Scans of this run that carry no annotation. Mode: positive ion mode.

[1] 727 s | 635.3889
ProductMz|int
226.9497|0.166
331.2231|0.275
332.2188|0.053
340.0313|0.047
362.9235|0.242
385.3263|0.044
411.1873|1.000
412.1917|0.171
413.1931|0.049
430.9112|0.181
498.8944|0.055
499.9024|0.045
523.3140|0.119
535.3179|0.044
569.3146|0.111
570.3173|0.057
617.8837|0.044
632.3964|0.055
632.4868|0.083
632.5421|0.055
633.3829|0.066
633.4335|0.087

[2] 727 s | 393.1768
ProductMz|int
109.0655|0.306
130.1542|0.322
131.0842|0.380
144.9813|0.388
149.0291|0.471
151.1570|0.330
158.9592|0.421
193.1387|0.314
193.1608|0.347
193.1912|0.306
197.1632|0.347
215.1536|0.405
226.9539|0.620
261.1402|0.322
358.2764|0.372
362.1886|0.298
367.2002|0.413
375.3698|0.372
390.1059|0.298
391.1367|0.339
391.1924|0.661
391.2734|1.000

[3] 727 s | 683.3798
ProductMz|int
183.1430|0.413
199.0956|0.429
226.9525|0.682
243.1165|0.445
297.2819|0.794
311.1068|0.548
375.2510|0.421
424.2358|0.453
447.9160|0.659
455.2177|0.889
456.2143|0.540
567.3194|0.460
597.3059|0.484
613.3441|0.603
614.3470|0.421
679.4594|1.000
680.3969|0.524
680.4666|0.659
681.3700|0.548
681.4564|0.580
681.4969|0.556
681.5676|0.548

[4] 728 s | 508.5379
ProductMz|int
109.0822|0.322
165.0943|0.297
166.0877|0.329
191.1860|0.342
293.1667|0.335
303.1050|0.322
323.1100|0.310
421.2618|0.355
437.2324|0.877
437.3371|1.000
438.2332|0.406
438.3395|0.632
441.2950|0.432
447.2468|0.290
469.3280|0.400
471.1030|0.393
474.9195|0.374
476.3124|0.361
499.8490|0.361
505.3243|0.439
506.3391|0.322
506.8393|0.303

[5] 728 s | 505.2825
ProductMz|int
108.0785|0.082
124.0977|0.072
135.0039|0.073
155.0715|0.112
188.0572|0.072
212.1002|0.100
232.9747|0.075
302.1808|0.091
321.8702|0.077
371.1662|0.073
436.1742|0.073
437.1013|0.073
437.2313|0.245
437.3331|1.000
438.2310|0.142
438.3384|0.269
439.2355|0.107
439.3355|0.173
463.3104|0.080
503.2809|0.171
503.3453|0.107
503.4330|0.149

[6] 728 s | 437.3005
ProductMz|int
171.9924|0.219
172.0863|0.219
214.1882|0.336
226.8777|0.210
265.8857|0.269
269.0461|0.214
289.1223|0.206
299.8824|0.206
300.8773|0.219
301.0822|0.353
320.7533|0.235
351.0896|0.273
371.0445|0.290
374.1465|0.282
392.1652|0.240
399.1317|0.231
401.1588|0.240
432.1356|0.210
434.0790|0.210
434.1516|1.000
435.0818|0.441
435.1521|0.630

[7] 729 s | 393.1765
ProductMz|int
97.0717|0.519
121.0228|0.506
158.9152|0.582
207.1075|0.608
215.8495|0.481
219.0293|0.532
226.8790|0.987
231.0608|0.683
259.8590|0.519
345.1399|0.582
347.1607|0.544
355.1380|0.569
390.1391|0.443
391.0644|1.000
391.1228|0.430
391.1574|0.456
393.1758|0.785

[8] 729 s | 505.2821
ProductMz|int
172.0263|0.116
184.8269|0.162
194.9051|0.098
216.8707|0.116
232.9090|0.105
256.1843|0.105
256.2225|0.133
335.0405|0.098
368.1513|0.101
371.0601|0.114
388.7218|0.109
435.1016|0.105
437.1024|0.214
437.2013|1.000
438.1031|0.105
438.2029|0.162
470.1466|0.127
486.2197|0.116
503.1192|0.254
503.1826|0.166
503.2527|0.131
505.2754|0.120

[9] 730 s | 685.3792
ProductMz|int
89.9563|0.054
117.0199|0.055
143.0241|0.056
150.0349|0.056
158.8722|0.058
226.8131|0.175
294.7881|0.069
303.0515|0.057
342.0051|0.056
375.9346|0.067
379.6902|0.056
428.8305|0.080
429.8387|0.099
455.9415|0.056
519.0513|0.076
609.9820|0.065
612.9580|0.062
619.0584|0.066
619.1039|0.062
681.0886|0.076
683.0137|1.000
683.2300|0.088

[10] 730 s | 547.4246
ProductMz|int
116.0001|0.285
148.8580|0.266
150.9401|0.272
173.9151|0.304
188.9690|0.298
199.9826|0.329
243.7934|0.367
245.9473|0.272
254.9716|0.272
281.0728|0.336
309.9636|0.298
326.0690|0.348
346.8815|0.279
370.0764|0.298
372.0304|0.279
480.9678|1.000
504.0126|0.323
532.9778|0.298
540.5167|0.298
544.1946|0.279
544.9413|0.342
545.0307|0.323

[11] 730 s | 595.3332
ProductMz|int
150.0275|0.409
154.9743|0.402
158.8586|0.402
163.9298|0.394
172.9708|0.362
199.9854|0.441
226.8099|0.386
242.9635|0.347
253.7155|0.339
256.7629|0.528
268.1320|0.591
294.7642|0.378
295.0033|0.339
373.0132|0.347
458.6552|0.394
508.9538|0.496
524.9717|1.000
525.9495|0.575
551.1394|0.409
591.1238|0.347
592.2415|0.347
592.2996|0.425

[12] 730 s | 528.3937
ProductMz|int
129.9114|0.215
133.0106|0.312
194.9627|0.247
203.0574|0.258
226.8094|0.479
242.7806|0.226
253.7250|0.231
262.9058|0.226
330.9722|0.269
347.7786|0.220
348.0364|0.661
348.9851|0.258
349.0297|0.237
362.9397|0.237
376.9611|0.237
462.8905|0.226
480.1051|0.237
497.5098|0.269
518.5209|0.226
524.9595|1.000
525.9673|0.640
526.5366|0.258

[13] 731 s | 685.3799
ProductMz|int
122.0214|0.055
150.0354|0.048
158.8692|0.093
226.8159|0.089
270.9166|0.052
307.0859|0.050
341.0580|0.048
359.0683|0.052
389.8534|0.051
447.8167|0.052
480.9702|0.062
529.4819|0.061
612.9533|0.067
620.0347|0.050
638.3467|0.055
671.9296|0.062
681.0792|0.079
682.0851|0.087
683.0151|1.000
683.1883|0.080
683.2424|0.068
683.7915|0.065

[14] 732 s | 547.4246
ProductMz|int
150.0359|0.500
168.9754|0.288
196.0230|0.288
210.8724|0.394
226.8141|0.348
243.7966|0.311
268.1345|0.303
286.9633|0.318
298.1703|0.311
326.0653|0.576
365.0062|0.326
377.0784|0.295
407.8428|0.326
413.9915|0.295
467.0138|0.311
480.9632|1.000
481.9716|0.690
489.1268|0.402
544.0691|0.364
544.9965|0.295
545.0350|0.576
545.1158|0.492

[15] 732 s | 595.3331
ProductMz|int
158.8692|0.400
217.9495|0.323
242.9782|0.377
252.8048|0.354
301.0269|0.308
391.9691|0.354
399.1052|0.331
400.0714|0.315
402.9569|0.308
426.9610|0.346
456.7419|0.377
458.9295|0.331
486.8859|0.308
487.7596|0.446
512.9443|0.362
520.9967|0.392
524.9664|0.769
539.2693|0.354
542.1105|0.308
549.0748|0.308
593.0104|1.000
593.0571|0.439

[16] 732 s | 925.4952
ProductMz|int
150.0330|0.106
226.8121|0.103
243.7881|0.079
362.7071|0.086
536.8948|1.000
537.8995|0.590
538.9005|0.155
580.8584|0.078
581.8509|0.110
610.8245|0.086
612.8609|0.502
613.8691|0.314
614.8749|0.115
625.8835|0.109
641.8832|0.083
643.8873|0.077
644.8738|0.734
645.8755|0.354
646.8806|0.135
922.0081|0.148
922.9994|0.963
923.1221|0.083

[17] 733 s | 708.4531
ProductMz|int
129.9542|0.102
226.8775|0.295
352.7906|0.106
371.7205|0.100
398.2787|0.128
430.7757|0.124
439.0683|0.271
485.2311|0.130
495.1132|1.000
496.1139|0.577
550.0693|0.108
551.1596|0.713
552.1625|0.559
570.0154|0.102
572.7496|0.104
607.2039|0.204
663.2493|0.708
663.3758|0.122
664.2566|0.651
665.2502|0.180
705.3154|0.116
706.2884|0.126

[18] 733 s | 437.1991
ProductMz|int
164.9657|0.597
252.7972|0.552
300.0917|0.671
300.8730|0.522
315.0598|0.687
357.0368|0.567
366.8806|0.522
373.1063|0.537
433.9857|0.657
434.1586|0.865
434.2882|1.000
435.0614|0.687
435.1619|0.627
435.2672|0.567
437.1948|0.761

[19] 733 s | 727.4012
ProductMz|int
592.6390|0.041
657.1719|0.052
685.2255|1.000
686.2275|0.579
687.2314|0.162

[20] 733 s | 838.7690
ProductMz|int
158.9148|0.407
173.0245|0.203
174.0329|0.123
200.0842|0.108
226.8820|1.000
257.9982|0.141
265.8829|0.167
282.0584|0.117
294.8513|0.159
430.7816|0.172
498.7514|0.247
510.6987|0.141
561.2815|0.117
566.7127|0.595
567.1929|0.121
603.3705|0.108
634.6770|0.185
702.6447|0.366
760.2131|0.128
770.6232|0.156
771.2560|0.247
835.2468|0.112

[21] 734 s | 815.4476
ProductMz|int
62.9455|0.113
130.1175|0.095
134.0556|0.109
148.0704|0.107
150.0815|1.000
151.0836|0.336
158.9191|0.122
179.1261|0.101
199.0332|0.091
226.8783|0.124
284.7778|0.138
324.7999|0.089
364.8373|0.099
390.1737|0.089
395.0813|0.101
433.1572|0.267
498.7378|0.140
572.7496|0.124
637.2068|0.103
741.2723|0.103
812.4760|0.093
813.2244|0.225

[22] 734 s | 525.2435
ProductMz|int
158.9181|0.208
179.0169|0.113
243.8694|0.105
252.8004|0.126
254.2067|0.172
255.2004|0.108
265.8797|0.108
270.8854|0.103
320.0811|0.108
321.7774|0.103
335.1490|0.103
348.1442|0.252
349.1447|0.113
393.0948|0.103
455.1722|0.103
456.1505|0.108
522.1495|0.139
522.4370|1.000
523.2155|0.111
523.2538|0.103
523.4402|0.396
523.4883|0.147

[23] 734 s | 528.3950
ProductMz|int
138.0548|0.131
150.1250|0.131
158.9641|0.248
163.0870|0.134
213.0355|0.123
226.9492|0.402
252.9947|0.131
323.1943|0.117
333.1164|0.134
348.2498|1.000
349.2527|0.197
363.1722|0.134
395.4393|0.137
459.9404|0.125
462.8722|0.117
463.2350|0.145
463.7587|0.145
511.3450|0.120
525.2870|0.513
526.2900|0.493
526.4277|0.137
526.5306|0.162

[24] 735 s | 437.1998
ProductMz|int
158.9742|0.848
173.1155|0.583
180.9643|0.583
236.0657|0.528
252.8776|0.723
284.9488|0.528
298.9713|0.597
320.8592|0.736
323.1585|0.556
331.1909|0.528
361.9977|0.556
371.2085|0.514
389.8175|0.514
394.3362|0.723
396.3618|0.639
397.2456|0.653
434.2757|0.472
434.3670|0.556
435.2300|0.597
435.2608|0.625
435.2978|1.000
435.3714|0.750

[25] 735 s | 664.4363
ProductMz|int
150.1299|0.395
157.0658|0.380
158.9635|0.395
226.9506|0.830
283.2662|0.504
309.2841|0.426
311.2919|0.830
321.8757|0.388
325.0713|0.473
362.9277|1.000
406.2805|0.411
440.2066|0.395
489.3295|0.519
495.2735|0.706
605.4284|0.395
607.3895|0.644
649.6885|0.543
659.0208|0.442
661.4909|0.535
662.5015|0.868
662.5488|0.628
662.7488|0.496

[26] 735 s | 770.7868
ProductMz|int
108.0822|0.197
136.0841|0.105
157.1032|0.112
158.9650|0.285
159.9666|0.105
226.9506|1.000
262.1104|0.123
294.9406|0.138
375.2757|0.103
415.2909|0.123
424.9353|0.114
430.9120|0.438
447.9356|0.110
488.2523|0.123
498.9024|0.634
499.8942|0.112
515.2410|0.138
516.2744|0.121
566.8840|0.467
634.8710|0.121
702.8737|0.228
767.4869|0.129

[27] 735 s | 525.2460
ProductMz|int
184.8883|0.140
233.1371|0.110
261.1385|0.093
270.3128|0.100
271.3318|0.096
280.3228|0.104
320.8622|0.098
322.8760|0.130
348.2514|0.526
381.1649|0.096
385.9030|0.091
388.8517|0.102
396.7698|0.134
423.3741|0.091
429.2898|0.110
455.3198|0.104
506.4600|0.093
507.8058|0.093
522.5962|1.000
523.2906|0.102
523.3463|0.272
523.6023|0.614

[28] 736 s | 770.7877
ProductMz|int
108.0818|0.261
158.9645|0.207
226.8100|0.111
226.9522|1.000
227.9459|0.115
271.0532|0.111
293.2059|0.111
321.1443|0.118
342.1792|0.113
348.2900|0.144
362.9265|0.155
430.9127|0.308
498.8977|0.760
499.9037|0.122
566.8894|0.280
567.3849|0.132
634.8777|0.200
706.4925|0.151
707.4603|0.113
767.5234|0.136
768.5649|0.113
770.7949|0.120

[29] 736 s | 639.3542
ProductMz|int
175.9542|0.367
226.9485|1.000
228.9605|0.384
265.9770|0.417
282.3049|0.392
283.2685|0.408
284.3410|0.400
359.2809|0.425
362.9259|0.425
370.9711|0.384
411.1890|0.642
411.2984|0.392
412.2017|0.417
430.9154|0.459
515.8874|0.392
569.3110|0.559
604.4102|0.392
635.5189|0.509
636.3539|0.600
636.4513|0.842
637.2843|0.459
637.4626|0.658

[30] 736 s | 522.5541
ProductMz|int
197.9474|0.463
215.0497|0.463
218.9272|0.512
245.0357|0.737
255.2878|0.487
257.1004|0.463
268.2989|0.537
271.1515|0.587
298.3385|0.587
299.0537|0.600
299.3634|0.587
331.1654|0.525
379.4187|0.463
455.3114|0.987
464.5301|0.562
465.5126|0.475
475.4008|0.575
485.8064|0.500
503.3156|0.550
519.2486|1.000
520.5437|0.775
520.5823|0.650

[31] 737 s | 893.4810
ProductMz|int
177.1229|0.079
206.9924|0.085
226.9537|0.134
229.1053|0.078
301.1770|0.079
438.2991|0.085
447.3425|0.078
519.4670|0.079
524.2257|0.076
539.2407|1.000
540.2460|0.436
541.2606|0.131
611.2815|0.116
615.2598|0.198
624.8419|0.107
637.4875|0.076
889.5562|0.079
890.5609|0.084
890.6749|0.122
890.7424|0.076
891.5378|0.111
891.6823|0.101

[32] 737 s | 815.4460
ProductMz|int
150.1269|1.000
152.1308|0.226
200.9510|0.416
226.9497|0.318
228.9488|0.212
249.1456|0.221
268.9612|0.230
381.3479|0.217
430.9101|0.341
434.3066|0.208
480.2798|0.212
530.4073|0.270
566.8911|0.217
585.0518|0.230
585.3887|0.243
617.9869|0.204
655.4254|0.221
675.8914|0.261
747.4113|0.204
811.5853|0.212
813.6317|0.288
813.6485|0.283

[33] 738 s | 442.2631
ProductMz|int
87.0615|0.511
183.0824|0.740
217.1120|0.406
223.1456|0.427
226.2204|0.521
259.1652|0.625
263.8757|0.469
273.0916|0.406
299.1711|0.417
305.1022|0.417
339.1391|0.396
372.9824|0.406
386.2592|0.469
399.2431|0.823
399.3425|0.375
422.4417|0.459
439.2380|0.823
439.5145|0.760
440.2361|0.406
442.2598|1.000

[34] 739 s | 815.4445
ProductMz|int
149.1322|0.218
150.1284|0.637
151.1326|0.235
152.0499|0.265
172.1406|0.261
200.9515|0.218
226.9514|1.000
291.1930|0.192
344.2551|0.261
362.9313|0.581
372.2567|0.214
398.2262|0.192
401.9393|0.205
434.2856|0.192
447.9110|0.205
449.0234|0.239
695.5226|0.231
755.6587|0.269
812.9579|0.274
813.2473|0.201
813.5809|0.286
815.4388|0.278

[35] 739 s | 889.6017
ProductMz|int
217.1012|0.152
226.9478|0.160
430.9102|0.138
455.3183|0.172
478.3503|0.144
515.9181|0.175
533.2528|0.250
534.2558|0.290
539.2402|0.842
540.2463|0.183
548.2690|0.144
606.2899|0.222
607.2883|0.739
608.2917|0.326
609.2981|0.292
615.2551|0.277
885.5962|0.620
885.7136|0.273
886.5940|1.000
886.7192|0.255
887.5975|0.310
887.6710|0.156

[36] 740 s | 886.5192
ProductMz|int
226.9504|0.420
311.9301|0.125
362.9156|0.115
430.9044|0.107
463.3685|0.127
533.2530|0.546
534.2543|0.228
547.2657|0.208
551.4837|0.123
606.2803|0.415
607.2902|1.000
608.2906|0.383
609.3075|0.202
815.5065|0.186
816.5153|0.139
865.6989|0.120
868.7151|0.125
882.7712|0.231
883.5739|0.143
883.7049|0.202
883.7733|0.111
884.6420|0.157

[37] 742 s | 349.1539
ProductMz|int
197.2004|0.778
223.1004|1.000
305.2612|0.704
310.0597|0.704
347.1338|0.963
347.1588|0.981
347.2136|0.889
347.2540|0.926

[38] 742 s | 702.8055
ProductMz|int
158.9620|0.511
162.9978|0.088
168.0609|0.081
200.9452|0.077
209.1241|0.089
226.9496|0.816
227.1724|0.081
227.9527|0.109
248.1974|0.091
334.2134|0.077
352.7932|0.077
362.9235|0.572
430.9086|1.000
432.9210|0.099
465.2330|0.094
495.2638|0.086
498.9030|0.109
499.8953|0.117
566.8873|0.212
568.8828|0.094
699.3818|0.102
700.5379|0.086

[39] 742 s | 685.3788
ProductMz|int
130.0345|0.062
171.0585|0.059
171.0923|0.062
188.1453|0.065
284.2668|0.060
288.2829|0.075
301.2180|0.071
307.1901|0.061
315.1958|0.073
414.3014|0.074
424.3278|0.060
430.9006|0.071
441.3146|0.059
498.8997|0.056
533.7194|0.064
618.9699|0.059
619.4105|0.062
666.9602|0.073
681.4254|0.073
682.5245|0.059
683.4310|1.000
683.5378|0.057

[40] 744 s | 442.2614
ProductMz|int
113.0939|0.482
119.0851|0.537
234.9992|0.407
264.9907|0.407
265.9730|0.454
287.1384|0.407
303.1993|0.491
305.9738|0.324
317.1482|0.324
336.3221|0.463
359.1554|0.371
362.2766|0.389
372.1704|0.417
373.1575|0.352
398.2878|0.343
399.2453|0.324
401.2475|0.426
439.2029|0.333
439.2359|1.000
439.5045|0.574
440.5018|0.435

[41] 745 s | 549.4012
ProductMz|int
130.1568|0.287
177.1116|0.306
227.9555|0.300
284.3303|0.347
297.3351|0.340
309.2822|0.293
311.2623|0.287
313.1783|0.320
324.2960|0.306
375.2863|0.393
439.8066|0.273
446.2852|0.367
481.2602|1.000
482.2570|0.293
483.2632|0.287
503.2591|0.306
506.3931|0.273
507.5624|0.280
525.1990|0.347
547.2250|0.273
547.4110|0.467
547.4695|0.886

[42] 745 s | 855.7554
ProductMz|int
135.0829|0.360
158.9630|0.528
158.9963|0.371
226.9491|0.966
362.9220|0.624
430.9189|0.736
441.2978|0.444
462.3788|0.506
468.2672|0.416
564.4642|0.388
645.5043|0.382
651.8550|0.393
715.5709|0.455
716.5852|0.461
729.5558|0.405
745.5967|0.562
755.5811|0.365
757.5941|1.000
769.5928|0.376
841.6835|0.382
851.5956|0.489
853.5758|0.455

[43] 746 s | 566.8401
ProductMz|int
127.1088|0.091
158.9656|0.191
161.9737|0.092
187.0531|0.089
226.9519|0.840
256.9600|0.094
265.9629|0.098
268.1690|0.087
294.9389|0.133
311.2952|0.087
362.9248|1.000
386.2632|0.085
430.9088|0.422
449.1625|0.092
478.5418|0.092
492.5489|0.089
535.2712|0.087
563.8711|0.094
563.9269|0.085
564.3663|0.094
564.4572|0.131
565.3266|0.210

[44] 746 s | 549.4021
ProductMz|int
173.0764|0.349
189.0667|0.308
189.1242|0.363
214.9772|0.315
226.9478|0.397
238.1739|0.315
298.3562|0.356
301.1913|0.322
326.2997|0.308
354.2083|0.342
432.0238|0.322
479.1208|0.377
481.2616|1.000
482.2664|0.548
492.5457|0.541
498.9279|0.322
504.4405|0.342
524.8502|0.473
546.3757|0.404
547.3685|0.418
547.4720|0.637
547.5887|0.363

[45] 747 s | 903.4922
ProductMz|int
191.1406|0.108
217.2000|0.106
226.9514|1.000
228.9579|0.125
239.0929|0.104
265.9613|0.143
362.9246|0.303
430.9188|0.139
472.2299|0.117
475.1746|0.106
532.2145|0.112
539.2421|0.270
553.2473|0.117
563.2668|0.110
566.8826|0.121
591.2627|0.176
623.2839|0.233
625.2644|0.149
634.8766|0.276
702.8755|0.235
771.8432|0.112
901.5788|0.270

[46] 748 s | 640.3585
ProductMz|int
121.0653|0.548
129.9917|0.474
226.9489|0.937
256.1440|0.474
264.3121|0.695
275.1570|0.463
282.3146|0.474
283.2646|0.789
303.1487|0.474
311.2936|0.474
319.2542|0.474
326.0587|0.495
349.1970|0.453
354.8900|0.484
365.2190|0.558
405.1204|0.463
569.3199|0.895
570.3149|0.821
609.6464|0.516
636.5935|0.463
637.3954|1.000
638.4901|0.758

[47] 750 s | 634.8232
ProductMz|int
102.8593|0.087
151.1289|0.061
158.9635|0.588
159.9630|0.116
185.9121|0.063
226.9501|1.000
228.9610|0.063
294.9385|0.139
306.9019|0.071
312.2966|0.061
362.9257|0.453
363.9274|0.102
430.9127|0.505
431.9170|0.109
498.8977|0.188
531.4944|0.063
569.3133|0.128
618.4256|0.063
618.6060|0.063
631.4890|0.129
632.5812|0.093
634.8285|0.076

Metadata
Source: Cyanobacteria
Acquired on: maXis
Preparation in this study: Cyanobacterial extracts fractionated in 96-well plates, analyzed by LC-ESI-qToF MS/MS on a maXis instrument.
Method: LC-ESI-qToF MS/MS, maXis
Title: Cyanobacteria
MassIVE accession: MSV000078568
